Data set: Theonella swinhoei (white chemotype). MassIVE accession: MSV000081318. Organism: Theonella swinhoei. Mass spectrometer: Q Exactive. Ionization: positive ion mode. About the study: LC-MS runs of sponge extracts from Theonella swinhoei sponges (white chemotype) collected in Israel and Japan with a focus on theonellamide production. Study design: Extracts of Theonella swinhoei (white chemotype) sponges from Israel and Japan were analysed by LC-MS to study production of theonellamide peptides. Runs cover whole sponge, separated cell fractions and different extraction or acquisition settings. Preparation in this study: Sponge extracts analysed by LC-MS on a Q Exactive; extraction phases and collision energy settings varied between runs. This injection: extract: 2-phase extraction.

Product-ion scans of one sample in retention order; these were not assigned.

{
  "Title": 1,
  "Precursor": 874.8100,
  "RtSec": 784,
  "peakList": [[209.0964,9999],[181.1014,3449],[210.0994,1736],[166.0781,1665],[226.1230,1640],[165.0701,806],[194.0727,804],[182.1048,554],[191.0859,491],[227.1265,279]]
}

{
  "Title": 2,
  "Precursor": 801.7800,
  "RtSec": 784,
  "peakList": [[209.0964,9999],[181.1012,2715],[210.0995,1898],[166.0781,1272],[226.1234,1026],[120.0811,1014],[194.0730,638],[165.0703,635],[307.2626,594],[184.1126,296]]
}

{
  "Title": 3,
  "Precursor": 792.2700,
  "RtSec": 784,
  "peakList": [[209.0964,9999],[181.1013,3183],[210.0995,1286],[120.0810,1188],[166.0777,1110],[226.1230,962],[194.0735,466],[227.2006,461],[165.0702,334],[184.1117,278]]
}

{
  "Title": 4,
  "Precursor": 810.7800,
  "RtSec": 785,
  "peakList": [[209.0963,9999],[181.1012,2751],[210.1001,1390],[120.0811,1197],[226.1226,895],[166.0779,873],[194.0726,614],[165.0701,585],[182.1050,466],[184.1125,413]]
}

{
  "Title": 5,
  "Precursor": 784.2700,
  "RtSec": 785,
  "peakList": [[209.0961,9999],[181.1013,3423],[166.0781,1124],[120.0808,934],[226.1224,756],[616.2796,629],[316.7036,614],[421.8728,612],[210.0989,610],[249.9928,578]]
}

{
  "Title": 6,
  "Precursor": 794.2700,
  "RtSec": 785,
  "peakList": [[209.0964,9999],[181.1016,3381],[166.0780,1694],[210.1000,1633],[120.0812,1556],[226.1227,1169],[182.1052,435],[194.0735,358],[184.1124,358],[165.0709,324]]
}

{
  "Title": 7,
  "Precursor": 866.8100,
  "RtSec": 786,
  "peakList": [[209.0963,9999],[181.1013,3217],[210.0997,1784],[166.0779,1567],[226.1235,1085],[165.0698,1001],[194.0728,752],[120.0810,611],[182.1051,599],[191.0855,439]]
}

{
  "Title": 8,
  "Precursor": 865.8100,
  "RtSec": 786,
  "peakList": [[209.0964,9999],[181.1014,3269],[210.0997,1606],[166.0781,1396],[226.1230,1249],[165.0701,730],[194.0728,696],[182.1046,541],[120.0809,438],[191.0861,390]]
}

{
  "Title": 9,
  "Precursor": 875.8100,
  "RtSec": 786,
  "peakList": [[209.0963,9999],[181.1014,3933],[210.0997,2302],[226.1231,1747],[166.0779,1621],[165.0703,1036],[194.0731,771],[182.1051,374],[219.0922,341],[191.0850,202]]
}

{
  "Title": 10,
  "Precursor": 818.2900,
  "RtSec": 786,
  "peakList": [[209.0963,9999],[181.1015,2851],[210.1000,1678],[120.0811,1387],[166.0779,1237],[226.1233,978],[194.0727,507],[191.0858,311],[184.1124,291],[165.0700,280]]
}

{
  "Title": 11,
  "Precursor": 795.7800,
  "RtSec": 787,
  "peakList": [[209.0965,9999],[181.1010,3237],[210.0997,2084],[120.0808,1797],[166.0777,1546],[226.1232,817],[182.1056,504],[165.0699,428],[194.0732,417],[539.6664,405]]
}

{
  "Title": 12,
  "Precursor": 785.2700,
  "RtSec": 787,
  "peakList": [[209.0963,9999],[181.1017,4438],[120.0808,1186],[210.0995,1170],[226.1231,822],[660.9486,643],[653.1769,586],[248.0816,565],[194.0734,549],[456.4249,534]]
}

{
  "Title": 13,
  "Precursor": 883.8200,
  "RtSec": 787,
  "peakList": [[209.0963,9999],[181.1016,3105],[226.1225,1905],[210.0997,1494],[166.0775,1050],[165.0704,518],[194.0733,497],[804.3132,426],[796.2755,412],[795.2692,383]]
}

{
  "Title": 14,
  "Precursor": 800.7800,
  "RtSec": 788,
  "peakList": [[209.0964,9999],[181.1013,3215],[210.0997,1346],[166.0775,1131],[226.1226,1020],[194.0726,964],[120.0809,950],[307.2638,918],[165.0702,641],[184.1120,377]]
}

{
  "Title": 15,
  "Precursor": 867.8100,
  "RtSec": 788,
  "peakList": [[209.0964,9999],[181.1014,3718],[210.0995,1949],[166.0780,1876],[226.1232,1626],[194.0732,724],[165.0699,682],[182.1048,421],[191.0856,359],[120.0811,299]]
}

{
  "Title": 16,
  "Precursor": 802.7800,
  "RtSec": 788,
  "peakList": [[209.0963,9999],[181.1014,3132],[210.0998,1693],[166.0781,1517],[120.0811,1439],[226.1226,1018],[184.1122,755],[307.2628,735],[165.0703,374],[194.0727,369]]
}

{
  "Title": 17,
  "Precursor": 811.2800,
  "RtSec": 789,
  "peakList": [[209.0964,9999],[181.1015,3051],[210.0997,1804],[120.0814,1272],[166.0778,1201],[226.1227,935],[165.0701,749],[194.0728,679],[191.0859,352],[184.1123,325]]
}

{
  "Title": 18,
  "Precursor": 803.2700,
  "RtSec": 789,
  "peakList": [[209.0963,9999],[181.1011,3054],[210.0994,1787],[166.0778,1360],[226.1229,1345],[120.0810,1282],[194.0730,900],[165.0702,851],[182.1051,366],[184.1122,323]]
}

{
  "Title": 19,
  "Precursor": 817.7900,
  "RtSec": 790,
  "peakList": [[209.0965,9999],[181.1012,2856],[210.0993,1658],[120.0813,1365],[166.0776,1127],[226.1232,1041],[165.0702,723],[184.1122,300],[194.0726,296],[182.1043,216]]
}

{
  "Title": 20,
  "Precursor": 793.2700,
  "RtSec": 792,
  "peakList": [[209.0964,9999],[181.1013,3635],[210.1003,1959],[166.0777,1531],[120.0810,1382],[226.1226,1245],[184.1123,553],[194.0733,423],[227.2007,409],[191.0850,312]]
}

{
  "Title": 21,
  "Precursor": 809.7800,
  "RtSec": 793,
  "peakList": [[209.0963,9999],[181.1012,2746],[210.0993,1550],[120.0813,1282],[166.0781,1135],[226.1230,1008],[194.0732,719],[165.0701,621],[182.1049,529],[184.1119,301]]
}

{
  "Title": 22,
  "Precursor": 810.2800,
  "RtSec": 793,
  "peakList": [[209.0964,9999],[181.1013,2832],[210.0998,1612],[120.0811,1437],[166.0779,967],[226.1226,945],[165.0699,676],[194.0730,643],[182.1048,615],[184.1123,403]]
}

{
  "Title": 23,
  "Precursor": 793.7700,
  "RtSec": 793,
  "peakList": [[209.0963,9999],[181.1011,2888],[210.0991,2096],[166.0778,1470],[120.0810,1360],[226.1232,1067],[194.0734,511],[165.0702,402],[413.0107,350],[219.0917,327]]
}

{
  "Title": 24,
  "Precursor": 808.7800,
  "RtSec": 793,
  "peakList": [[209.0964,9999],[181.1013,3015],[210.0995,1897],[166.0778,1549],[120.0811,1428],[226.1224,941],[165.0699,414],[194.0729,357]]
}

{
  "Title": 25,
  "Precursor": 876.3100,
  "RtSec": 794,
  "peakList": [[209.0964,9999],[181.1012,3039],[210.0999,1826],[166.0779,1595],[226.1232,1440],[165.0698,929],[194.0728,825],[827.0720,317],[227.2012,311],[227.1266,308]]
}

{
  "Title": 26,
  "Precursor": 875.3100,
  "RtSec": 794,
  "peakList": [[209.0964,9999],[181.1010,2793],[226.1230,1738],[210.0995,1540],[166.0778,1130],[182.1047,826],[194.0730,826],[165.0701,779],[191.0854,364],[548.0548,212]]
}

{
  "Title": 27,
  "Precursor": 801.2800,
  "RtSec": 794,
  "peakList": [[209.0965,9999],[181.1015,3198],[307.2631,1828],[120.0810,1651],[166.0786,1632],[210.0997,1452],[226.1225,961],[194.0731,947],[165.0702,540],[308.2652,433]]
}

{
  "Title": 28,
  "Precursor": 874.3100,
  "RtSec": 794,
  "peakList": [[209.0963,9999],[181.1014,3249],[226.1234,2066],[166.0781,1611],[210.0994,1582],[165.0701,992],[182.1050,671],[194.0732,643],[219.0910,332],[191.0858,277]]
}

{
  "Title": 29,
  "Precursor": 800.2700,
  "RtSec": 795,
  "peakList": [[209.0965,9999],[181.1012,2807],[307.2623,1697],[210.1005,1564],[120.0808,1363],[166.0777,1246],[226.1227,1239],[323.2580,1006],[133.0862,515],[165.0702,495]]
}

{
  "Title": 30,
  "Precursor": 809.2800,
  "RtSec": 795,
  "peakList": [[209.0963,9999],[181.1012,3393],[210.0999,1994],[120.0810,1266],[166.0779,1100],[226.1231,1006],[194.0730,474],[184.1120,425],[165.0703,379],[191.0858,286]]
}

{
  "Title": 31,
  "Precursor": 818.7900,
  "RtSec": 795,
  "peakList": [[209.0964,9999],[181.1014,2773],[210.0998,1908],[166.0778,1239],[226.1224,1088],[120.0810,892],[194.0729,466],[165.0702,450],[214.0044,287],[191.0857,275]]
}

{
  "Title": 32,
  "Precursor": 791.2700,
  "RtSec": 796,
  "peakList": [[209.0963,9999],[181.1013,3340],[227.2010,2202],[120.0810,1423],[166.0774,802],[226.1228,798],[210.0998,797],[680.5641,463],[165.0700,446],[228.2031,389]]
}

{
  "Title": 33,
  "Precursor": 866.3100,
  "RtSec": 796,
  "peakList": [[209.0963,9999],[181.1016,4023],[166.0780,2036],[210.1001,1850],[226.1229,1301],[165.0699,835],[194.0724,731],[191.0857,686],[182.1049,418],[120.0808,378]]
}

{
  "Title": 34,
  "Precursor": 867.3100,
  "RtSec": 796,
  "peakList": [[209.0963,9999],[181.1012,3554],[210.1003,1990],[166.0779,1561],[226.1225,1091],[165.0703,799],[194.0728,737],[182.1048,391],[209.0762,369],[219.0922,357]]
}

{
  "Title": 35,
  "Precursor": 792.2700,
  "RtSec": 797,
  "peakList": [[209.0964,9999],[181.1013,3757],[210.1000,2325],[227.2011,1981],[166.0776,828],[194.0726,691],[226.1224,601],[120.0810,544],[165.0699,495],[500.4748,400]]
}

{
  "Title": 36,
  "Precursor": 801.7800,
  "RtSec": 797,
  "peakList": [[209.0963,9999],[181.1011,3125],[307.2644,1505],[210.1003,1395],[166.0779,1377],[120.0812,1304],[226.1229,687],[165.0696,556],[184.1124,456],[308.2672,361]]
}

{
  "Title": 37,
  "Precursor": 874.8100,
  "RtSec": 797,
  "peakList": [[209.0963,9999],[181.1013,3288],[166.0777,1980],[226.1236,1712],[210.0995,1689],[165.0702,1160],[194.0728,850],[191.0854,265],[182.1049,259],[219.0912,240]]
}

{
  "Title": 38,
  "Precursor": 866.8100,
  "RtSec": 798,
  "peakList": [[209.0963,9999],[181.1015,3444],[166.0781,1639],[210.0994,1590],[226.1229,1359],[194.0731,820],[165.0704,478],[182.1049,429],[219.0919,310],[191.0862,290]]
}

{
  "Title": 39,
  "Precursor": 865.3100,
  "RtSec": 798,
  "peakList": [[209.0963,9999],[181.1011,3352],[166.0780,1771],[210.0993,1509],[226.1232,1384],[165.0701,942],[194.0730,873],[120.0809,710],[182.1047,627],[219.0924,308]]
}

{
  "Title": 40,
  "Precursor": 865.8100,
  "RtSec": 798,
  "peakList": [[209.0963,9999],[181.1013,3520],[210.0995,1878],[166.0779,1719],[226.1227,1119],[194.0730,845],[165.0702,779],[120.0811,396],[182.1044,349],[227.1264,295]]
}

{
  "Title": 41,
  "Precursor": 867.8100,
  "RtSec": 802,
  "peakList": [[209.0965,9999],[181.1012,2817],[210.0992,1924],[166.0775,1395],[226.1229,1299],[165.0701,643],[194.0727,502],[182.1049,489],[120.0809,373],[184.1126,368]]
}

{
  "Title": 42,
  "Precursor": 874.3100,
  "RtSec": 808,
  "peakList": [[209.0963,9999],[181.1012,3466],[210.0999,2002],[226.1230,1819],[166.0780,1393],[165.0694,405],[194.0724,393],[717.0260,329],[818.2229,305],[191.0857,284]]
}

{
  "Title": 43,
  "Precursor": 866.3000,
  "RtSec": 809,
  "peakList": [[209.0964,9999],[181.1012,3740],[166.0779,1929],[210.0995,1791],[226.1233,1182],[165.0702,1168],[194.0727,901],[120.0810,455],[182.1049,315],[402.0876,303]]
}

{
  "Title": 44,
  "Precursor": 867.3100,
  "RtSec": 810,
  "peakList": [[209.0964,9999],[181.1011,3564],[166.0778,1926],[210.0995,1764],[226.1228,1202],[165.0699,720],[120.0808,446],[733.8470,418],[702.7325,344],[554.0674,338]]
}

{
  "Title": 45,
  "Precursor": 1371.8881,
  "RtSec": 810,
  "peakList": [[1371.8879,9999],[204.1747,318],[584.3531,309],[161.1322,301],[180.1629,282],[395.9633,258]]
}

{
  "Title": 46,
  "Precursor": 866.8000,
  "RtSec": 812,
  "peakList": [[209.0964,9999],[181.1013,3242],[166.0776,1747],[210.0995,1667],[226.1227,1127],[165.0702,599],[194.0724,539],[191.0854,391],[182.1051,351],[120.0814,316]]
}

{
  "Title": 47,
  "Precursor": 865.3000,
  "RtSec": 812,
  "peakList": [[209.0964,9999],[181.1016,2671],[210.1001,1733],[166.0778,1649],[226.1229,1224],[165.0701,597],[255.2329,391],[120.0812,380],[191.0869,296],[184.1127,246]]
}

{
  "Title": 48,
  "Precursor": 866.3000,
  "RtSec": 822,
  "peakList": [[209.0964,9999],[181.1017,3315],[210.1002,1876],[166.0780,1517],[226.1232,837],[165.0706,665],[194.0729,518],[503.8824,413],[235.2940,292],[127.0540,221]]
}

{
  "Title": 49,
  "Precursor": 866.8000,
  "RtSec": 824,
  "peakList": [[209.0963,9999],[181.1012,2780],[210.0996,1728],[166.0779,1525],[226.1230,690],[165.0701,666],[194.0732,506],[182.1047,468],[353.2980,365],[223.0636,342]]
}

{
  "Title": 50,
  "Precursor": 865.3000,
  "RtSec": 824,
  "peakList": [[209.0964,9999],[181.1015,3591],[166.0776,2063],[210.1002,1655],[226.1223,1571],[255.2324,713],[194.0726,631],[256.2357,434],[165.0701,408],[413.2844,399]]
}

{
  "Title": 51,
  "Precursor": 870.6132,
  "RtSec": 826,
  "peakList": [[309.2787,9999],[89.0603,4419],[307.2641,3481],[133.0860,2917],[310.2815,2632],[209.0966,2002],[308.2669,1161],[181.1014,911],[177.1118,412],[95.0861,384]]
}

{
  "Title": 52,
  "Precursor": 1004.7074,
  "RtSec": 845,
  "peakList": [[309.2787,9999],[89.0604,2988],[310.2819,2151],[133.0861,2102],[87.0447,500],[311.2842,380],[307.2668,301]]
}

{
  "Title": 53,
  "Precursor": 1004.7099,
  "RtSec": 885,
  "peakList": [[309.2787,9999],[310.2808,2697],[89.0603,2303],[133.0861,1645],[311.2944,501],[87.0449,472],[256.1460,399],[334.3929,367],[192.8871,346],[230.7741,343]]
}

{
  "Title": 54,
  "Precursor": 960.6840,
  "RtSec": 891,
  "peakList": [[309.2794,9999],[89.0603,3000],[310.2825,2272],[133.0858,2206],[92.0845,894],[311.2944,803],[946.6793,526],[753.7866,455],[134.1202,442],[236.9120,402]]
}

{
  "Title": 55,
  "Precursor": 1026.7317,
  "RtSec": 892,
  "peakList": [[199.1332,9999],[309.2787,7109],[310.2830,1525],[200.1366,1273],[307.2636,519],[769.7460,342],[160.1462,337],[326.7342,321],[471.3855,301]]
}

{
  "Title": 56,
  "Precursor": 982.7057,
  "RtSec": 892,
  "peakList": [[199.1331,9999],[309.2795,8608],[310.2819,1929],[200.1358,984],[307.2620,840],[308.2652,479],[552.0052,477],[161.1324,444],[301.3323,419],[154.1528,417]]
}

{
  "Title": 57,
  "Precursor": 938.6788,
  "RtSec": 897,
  "peakList": [[199.1333,9999],[309.2789,7328],[200.1367,2027],[310.2827,1887],[92.0915,753],[432.0679,413],[559.0165,394],[622.8002,375],[139.1671,370],[349.8153,362]]
}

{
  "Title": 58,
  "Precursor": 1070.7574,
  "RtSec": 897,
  "peakList": [[199.1331,9999],[309.2785,8324],[310.2820,1581],[200.1356,1319],[353.3041,611],[927.6622,429],[381.0464,428],[307.2623,392],[89.0606,387],[274.7543,381]]
}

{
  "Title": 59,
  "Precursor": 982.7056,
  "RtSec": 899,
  "peakList": [[199.1333,9999],[309.2789,9032],[310.2841,2047],[92.0832,947],[200.1374,477],[484.1003,387],[676.8966,373],[794.6829,340],[133.0868,314],[416.8618,297]]
}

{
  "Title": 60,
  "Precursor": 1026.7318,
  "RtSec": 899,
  "peakList": [[199.1332,9999],[309.2787,7929],[310.2821,2763],[200.1366,1365],[109.1017,365],[703.0631,327],[992.7048,314],[402.8501,301],[731.6840,295],[89.0606,249]]
}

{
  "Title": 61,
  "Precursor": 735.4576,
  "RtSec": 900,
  "peakList": [[564.5729,9999],[565.5754,5058],[184.0737,1178],[223.1698,676],[123.0808,537],[183.1379,501],[107.0862,318],[309.2773,285],[191.1431,277],[159.1170,267]]
}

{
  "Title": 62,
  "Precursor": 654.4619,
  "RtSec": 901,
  "peakList": [[309.2791,9999],[199.1332,5688],[310.2823,2732],[311.2941,2180],[92.0915,1515],[133.0859,1317],[581.2428,704],[635.1533,625],[369.0655,612],[618.4457,386]]
}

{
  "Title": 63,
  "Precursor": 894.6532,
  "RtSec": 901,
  "peakList": [[199.1329,9999],[309.2794,7265],[310.2821,1648],[355.3201,1642],[92.0912,1437],[200.1365,821],[636.6236,571],[753.5300,542],[112.0354,482],[176.0600,477]]
}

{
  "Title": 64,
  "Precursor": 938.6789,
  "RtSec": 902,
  "peakList": [[199.1332,9999],[309.2788,8632],[310.2822,1775],[200.1366,1638],[92.0845,885],[753.9205,396],[240.2351,358],[177.1161,349],[615.6033,330],[396.1212,317]]
}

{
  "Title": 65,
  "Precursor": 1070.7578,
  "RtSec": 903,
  "peakList": [[199.1333,9999],[309.2790,7270],[310.2825,2218],[200.1355,987],[353.3052,542],[706.9539,381],[939.0616,364],[109.1015,359],[322.0652,344],[526.6642,323]]
}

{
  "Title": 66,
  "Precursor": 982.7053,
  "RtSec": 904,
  "peakList": [[199.1332,9999],[309.2788,8988],[310.2835,1532],[200.1364,1159],[92.0841,914],[73.0295,244],[307.2653,228],[91.9227,220],[462.1650,217],[308.2675,217]]
}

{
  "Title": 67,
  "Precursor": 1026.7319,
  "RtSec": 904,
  "peakList": [[199.1331,9999],[309.2789,8964],[310.2817,2113],[200.1367,809],[109.1019,317],[73.0294,280],[195.0025,256]]
}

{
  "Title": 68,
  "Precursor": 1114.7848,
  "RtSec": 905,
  "peakList": [[309.2784,9999],[199.1331,9726],[310.2834,2401],[1048.1884,686],[726.3163,684],[493.1438,620],[339.0334,592],[409.9134,588],[519.8531,567],[110.1359,539]]
}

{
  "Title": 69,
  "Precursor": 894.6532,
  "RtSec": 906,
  "peakList": [[199.1332,9999],[309.2790,7470],[310.2820,1726],[636.6284,1510],[200.1362,851],[355.3213,821],[477.3053,502],[184.0739,422],[501.1507,418],[646.6307,392]]
}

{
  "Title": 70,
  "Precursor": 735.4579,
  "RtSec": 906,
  "peakList": [[564.5714,9999],[565.5756,4160],[184.0738,1117],[566.5803,1097],[109.1017,634],[107.0859,476],[223.1690,316],[149.1326,298],[263.1997,292],[121.1013,243]]
}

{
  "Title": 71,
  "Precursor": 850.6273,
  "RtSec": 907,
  "peakList": [[199.1334,9999],[309.2784,7450],[92.0844,2096],[310.2823,1091],[200.1365,1037],[118.9956,836],[471.4444,752],[527.2186,752],[709.4655,734],[109.9072,684]]
}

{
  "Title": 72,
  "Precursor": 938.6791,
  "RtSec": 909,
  "peakList": [[199.1333,9999],[309.2788,8432],[310.2824,1629],[200.1369,1198],[885.4651,270],[109.1017,264],[799.2317,260],[332.8102,230],[348.3077,211]]
}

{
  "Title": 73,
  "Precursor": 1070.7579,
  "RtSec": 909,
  "peakList": [[199.1333,9999],[309.2787,8876],[310.2825,1490],[92.0912,1054],[200.1352,1046],[819.3579,424],[767.9283,345],[680.8389,341],[138.0915,317],[307.2590,301]]
}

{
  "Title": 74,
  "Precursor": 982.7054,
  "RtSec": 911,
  "peakList": [[199.1329,9999],[309.2790,8993],[310.2835,1930],[200.1365,1164],[92.0912,807],[692.3259,255],[136.9046,251],[307.2625,229],[219.0469,215],[73.0294,206]]
}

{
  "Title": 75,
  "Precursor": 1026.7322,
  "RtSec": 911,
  "peakList": [[199.1331,9999],[309.2791,7983],[310.2820,1971],[200.1366,1288],[311.2880,254],[353.3048,253],[89.0604,252],[924.0948,242],[272.9847,241],[602.8128,241]]
}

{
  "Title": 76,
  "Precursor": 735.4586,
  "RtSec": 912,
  "peakList": [[564.5720,9999],[565.5745,4567],[184.0738,1317],[223.1691,635],[263.2014,536],[326.3060,286],[183.1382,280],[309.2778,255],[107.0860,234],[109.1017,230]]
}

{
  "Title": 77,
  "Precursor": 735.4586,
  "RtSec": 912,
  "peakList": [[564.5719,9999],[565.5753,4194],[184.0737,1548],[309.2780,294],[223.1693,285],[135.1169,266],[159.1175,262],[107.0861,235],[326.3049,224],[183.1387,213]]
}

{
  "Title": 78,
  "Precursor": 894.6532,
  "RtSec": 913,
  "peakList": [[199.1331,9999],[309.2787,7602],[310.2819,1283],[636.6354,650],[200.1353,542],[355.3189,501],[195.0028,457],[353.3037,409],[184.0732,375],[234.2189,285]]
}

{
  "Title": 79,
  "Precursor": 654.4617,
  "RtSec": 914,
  "peakList": [[309.2787,9999],[199.1329,6635],[310.2814,3166],[519.1624,2219],[133.0865,2181],[92.0920,1772],[200.1358,1079],[311.2940,987],[635.1614,819],[379.1222,732]]
}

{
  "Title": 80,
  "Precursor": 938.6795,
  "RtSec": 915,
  "peakList": [[199.1333,9999],[309.2788,7280],[310.2832,2073],[200.1364,1064],[140.8691,223]]
}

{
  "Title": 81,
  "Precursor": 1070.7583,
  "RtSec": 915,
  "peakList": [[199.1332,9999],[309.2787,7236],[310.2829,1783],[200.1358,1202],[1043.5651,489],[859.7518,428],[109.1014,364],[624.2236,344]]
}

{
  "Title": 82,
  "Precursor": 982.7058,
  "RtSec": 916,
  "peakList": [[199.1333,9999],[309.2790,9540],[310.2816,1614],[200.1366,1139],[109.1018,341],[73.0292,237],[515.7964,218]]
}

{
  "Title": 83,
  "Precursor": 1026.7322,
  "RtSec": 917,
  "peakList": [[199.1331,9999],[309.2791,8202],[310.2816,1950],[200.1367,1009],[92.0916,433],[89.0604,285],[307.2635,211],[987.7416,209],[353.3069,206],[246.1829,202]]
}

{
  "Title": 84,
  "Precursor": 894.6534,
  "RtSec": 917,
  "peakList": [[199.1331,9999],[309.2781,8461],[310.2831,2137],[355.3203,1515],[200.1364,609],[459.1349,479],[636.6287,444],[402.6898,366],[78.8814,336],[63.0271,326]]
}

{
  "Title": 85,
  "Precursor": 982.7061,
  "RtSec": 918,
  "peakList": [[199.1331,9999],[309.2787,8442],[310.2823,2206],[200.1365,1199],[92.0914,666],[226.0223,339],[170.7912,295]]
}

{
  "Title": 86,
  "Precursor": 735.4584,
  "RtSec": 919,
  "peakList": [[564.5724,9999],[565.5742,4362],[184.0732,1535],[566.5710,945],[223.1692,795],[564.6603,325],[263.2014,267],[121.1013,209]]
}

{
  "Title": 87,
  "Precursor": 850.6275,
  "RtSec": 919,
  "peakList": [[309.2797,9999],[199.1329,9018],[310.2821,1043],[184.0733,777],[773.1309,703],[81.0706,660],[333.6980,554],[463.2893,551],[180.7791,508],[139.9951,482]]
}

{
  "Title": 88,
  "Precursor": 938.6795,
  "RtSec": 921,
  "peakList": [[309.2789,9999],[199.1332,9853],[310.2824,2044],[200.1363,1350],[92.0918,1241],[651.5227,318],[307.2636,274],[166.2049,271],[570.4106,270],[110.1417,269]]
}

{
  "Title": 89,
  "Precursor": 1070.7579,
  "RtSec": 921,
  "peakList": [[199.1330,9999],[309.2789,8954],[200.1371,1582],[310.2823,1564],[353.3031,651],[385.1131,424],[307.2580,424],[194.8402,335]]
}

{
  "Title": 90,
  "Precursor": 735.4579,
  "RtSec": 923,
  "peakList": [[564.5718,9999],[565.5734,5263],[184.0733,2285],[223.1689,337],[145.1012,288],[183.1384,280],[309.2786,258],[263.2017,244],[326.3059,234],[107.0859,216]]
}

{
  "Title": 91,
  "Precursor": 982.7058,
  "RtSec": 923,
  "peakList": [[199.1331,9999],[309.2789,9023],[310.2827,2176],[200.1363,1675],[311.2883,354],[767.7716,301],[146.8952,279],[423.2314,272]]
}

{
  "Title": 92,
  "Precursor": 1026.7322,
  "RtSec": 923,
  "peakList": [[199.1333,9999],[309.2788,7446],[310.2814,2069],[200.1363,1248],[92.0840,684],[463.9731,294],[109.1017,287],[87.0811,269],[243.1582,263],[514.5306,260]]
}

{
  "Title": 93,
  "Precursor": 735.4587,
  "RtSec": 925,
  "peakList": [[564.5721,9999],[565.5746,4282],[184.0740,2668],[223.1685,586],[123.0807,306],[183.1377,261],[105.0703,218],[185.0771,210]]
}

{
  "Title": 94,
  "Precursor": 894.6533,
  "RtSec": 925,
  "peakList": [[199.1334,9999],[309.2793,9442],[310.2819,1444],[92.0842,1330],[200.1364,790],[636.6377,514],[355.3188,497],[671.7062,450],[714.1396,400],[691.3020,392]]
}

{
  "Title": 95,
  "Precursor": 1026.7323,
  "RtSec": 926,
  "peakList": [[199.1333,9999],[309.2787,8861],[310.2822,2442],[200.1363,1688],[92.0835,575],[451.7685,433],[311.2911,345],[155.9431,337],[74.9706,321]]
}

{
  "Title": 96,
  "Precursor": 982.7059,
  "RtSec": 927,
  "peakList": [[199.1333,9999],[309.2790,7763],[310.2803,1442],[200.1364,1213],[92.0840,707],[867.7206,280],[478.5460,279],[590.2106,228],[377.8097,227]]
}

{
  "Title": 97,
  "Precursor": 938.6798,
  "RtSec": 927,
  "peakList": [[199.1332,9999],[309.2792,8861],[310.2835,2827],[200.1369,663],[414.8111,354],[746.8275,346],[184.0735,342],[693.6855,341],[109.1014,332],[690.4712,325]]
}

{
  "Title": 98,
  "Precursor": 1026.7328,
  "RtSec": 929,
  "peakList": [[199.1332,9999],[309.2789,8149],[310.2838,1986],[200.1366,1137],[475.5627,348],[587.9456,347],[353.3039,315],[95.0862,307],[459.6907,293],[543.0371,273]]
}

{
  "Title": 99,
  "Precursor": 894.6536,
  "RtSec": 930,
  "peakList": [[309.2781,9999],[199.1333,9154],[92.0910,1026],[310.2817,962],[355.3187,914],[200.1366,904],[636.6248,826],[184.0739,707],[206.1218,506],[620.4917,478]]
}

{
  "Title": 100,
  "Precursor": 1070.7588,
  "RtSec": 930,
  "peakList": [[199.1333,9999],[309.2796,9345],[92.0912,2162],[200.1363,2082],[310.2844,1042],[353.3041,1007],[535.2747,726],[416.9832,579],[609.0334,503]]
}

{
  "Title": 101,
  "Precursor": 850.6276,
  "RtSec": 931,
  "peakList": [[199.1331,9999],[309.2782,7865],[310.2810,2174],[184.0734,776],[463.2885,772],[459.8512,770],[477.3002,723],[717.8857,635],[499.5479,614],[206.7947,605]]
}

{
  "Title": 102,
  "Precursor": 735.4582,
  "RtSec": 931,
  "peakList": [[564.5723,9999],[565.5753,5136],[184.0736,2800],[566.5750,893],[309.2777,320],[326.3055,306],[327.2900,256],[666.0621,213],[223.1694,209],[586.5119,206]]
}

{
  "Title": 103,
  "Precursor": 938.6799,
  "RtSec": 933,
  "peakList": [[309.2781,9999],[199.1330,9618],[200.1367,1496],[310.2817,1366],[109.1019,535],[335.2931,423]]
}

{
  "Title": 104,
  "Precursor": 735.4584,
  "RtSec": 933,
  "peakList": [[564.5721,9999],[565.5764,4006],[184.0735,3230],[564.6611,343],[309.2796,221]]
}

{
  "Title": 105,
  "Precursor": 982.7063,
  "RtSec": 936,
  "peakList": [[199.1334,9999],[309.2790,8734],[310.2827,1926],[200.1360,1455],[92.0917,1286],[73.8900,466]]
}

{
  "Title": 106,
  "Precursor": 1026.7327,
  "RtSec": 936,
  "peakList": [[199.1331,9999],[309.2786,8759],[92.0912,2142],[310.2833,2059],[200.1369,737],[311.2932,564],[87.9333,451],[620.3492,444],[335.9637,443],[374.0436,435]]
}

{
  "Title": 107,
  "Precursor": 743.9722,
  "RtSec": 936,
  "peakList": [[184.0736,9999],[195.0038,3259],[572.5403,3181],[223.1691,749],[551.5432,643],[573.5453,596],[183.1376,574],[121.1010,460],[702.0136,411],[566.5643,361]]
}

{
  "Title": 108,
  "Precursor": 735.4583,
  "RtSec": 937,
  "peakList": [[564.5724,9999],[565.5757,4440],[184.0736,3742],[183.1379,254],[185.0776,227],[545.9586,214],[223.1686,207]]
}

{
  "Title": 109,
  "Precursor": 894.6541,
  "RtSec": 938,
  "peakList": [[199.1330,9999],[309.2790,8979],[310.2816,2358],[355.3210,1225],[195.0038,1006],[636.6284,731],[184.0738,713],[790.6012,643],[97.1017,627],[130.8577,544]]
}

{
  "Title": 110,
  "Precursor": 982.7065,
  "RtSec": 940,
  "peakList": [[199.1331,9999],[309.2787,8593],[310.2816,2004],[92.0841,1058],[200.1364,919],[774.1050,538],[120.1162,526],[480.8223,443],[96.1221,399],[80.0181,394]]
}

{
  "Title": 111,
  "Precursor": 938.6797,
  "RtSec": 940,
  "peakList": [[199.1331,9999],[309.2789,8168],[310.2821,1279],[200.1358,884],[484.6723,746],[245.0701,612],[435.1254,610],[673.8796,596],[779.2369,594],[311.2949,584]]
}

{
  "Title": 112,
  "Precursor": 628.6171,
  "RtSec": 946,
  "peakList": [[626.6003,9999],[628.6122,9345],[321.3263,2490],[369.3373,1684],[92.0913,1138],[309.2788,928],[98.9847,654],[319.3111,558],[355.0690,558],[596.2908,505]]
}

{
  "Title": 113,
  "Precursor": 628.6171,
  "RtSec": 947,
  "peakList": [[628.6118,9999],[309.2795,2263],[321.3259,1913],[89.0604,943],[369.3351,888],[155.0101,705],[355.0698,702],[320.3137,638],[98.9847,547],[337.2419,546]]
}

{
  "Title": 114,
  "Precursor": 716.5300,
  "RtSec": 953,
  "peakList": [[184.0734,9999],[309.2794,2281],[508.5096,2084],[195.0026,670],[133.0861,567],[480.0515,553],[558.2972,486],[195.0345,445],[197.2194,416],[227.1275,409]]
}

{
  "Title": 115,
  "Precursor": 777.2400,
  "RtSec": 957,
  "peakList": [[184.0740,9999],[355.0699,4953],[359.0290,1626],[299.0609,1027],[309.2790,949],[91.0580,914],[330.2838,838],[319.0671,822],[223.0635,796],[81.0707,774]]
}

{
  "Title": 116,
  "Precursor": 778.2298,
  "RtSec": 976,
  "peakList": [[184.0736,9999],[355.0702,3818],[359.0282,2055],[299.0625,2041],[591.5364,1271],[285.0105,779],[356.0700,629],[357.0686,618],[91.0584,615],[223.0636,611]]
}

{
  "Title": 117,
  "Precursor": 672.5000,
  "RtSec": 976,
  "peakList": [[309.2792,9999],[307.2628,2827],[133.0862,2079],[310.2829,1842],[95.0863,807]]
}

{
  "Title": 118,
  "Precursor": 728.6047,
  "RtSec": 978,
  "peakList": [[184.0735,9999],[548.5407,2600],[522.5248,2464],[549.5423,1417],[195.0031,893],[575.5027,680],[270.2801,588],[523.5259,565],[550.5513,364],[92.0912,362]]
}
